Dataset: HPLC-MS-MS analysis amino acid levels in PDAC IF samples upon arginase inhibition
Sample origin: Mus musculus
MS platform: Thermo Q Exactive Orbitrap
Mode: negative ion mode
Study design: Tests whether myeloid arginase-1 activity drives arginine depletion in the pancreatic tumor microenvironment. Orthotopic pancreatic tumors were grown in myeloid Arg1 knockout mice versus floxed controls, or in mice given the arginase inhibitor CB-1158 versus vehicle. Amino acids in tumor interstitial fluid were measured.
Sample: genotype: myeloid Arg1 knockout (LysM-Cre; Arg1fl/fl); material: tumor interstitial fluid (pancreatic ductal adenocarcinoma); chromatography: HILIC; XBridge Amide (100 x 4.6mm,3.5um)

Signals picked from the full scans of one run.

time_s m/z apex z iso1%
410 157.0136 2.0e4 - -
412 302.0662 3.6e5 1 10
412 266.0894 1.0e5 - -
412 138.0561 6.3e4 - -
412 60.0155 2.7e4 - -
412 125.0434 2.5e4 - -
412 110.0360 1.9e4 - -
413 201.0256 4.6e5 1 11
413 233.0081 3.4e5 - -
413 309.0257 1.7e5 - -
413 299.0065 1.3e5 - -
413 238.9938 1.2e5 - -
413 196.0285 1.2e5 - -
413 178.0179 8.8e4 - -
413 315.0112 8.7e4 - -
413 176.0387 8.6e4 - -
413 306.0579 8.3e4 - -
413 309.0476 8.3e4 - -
413 293.0202 7.7e4 - -
413 195.0874 7.2e4 - -
413 340.0345 5.3e4 - -
413 390.9980 3.6e4 - -
413 321.1473 3.6e4 - -
413 190.0181 3.1e4 - -
413 119.0253 3.0e4 - -
413 283.0286 2.8e4 - -
413 350.0558 2.2e4 - -
413 235.0062 2.0e4 - -
415 295.0670 5.3e5 - -
415 136.0284 5.0e5 - -
415 277.0565 4.2e5 - -
415 217.0342 3.6e5 1 7
415 303.0834 2.6e5 1 13
415 208.9641 1.9e5 - -
415 223.0201 1.7e5 - -
415 120.0699 1.5e5 - -
415 293.0515 8.8e4 - -
415 318.0831 8.4e4 - -
415 60.0194 8.1e4 - -
415 92.0255 7.3e4 - -
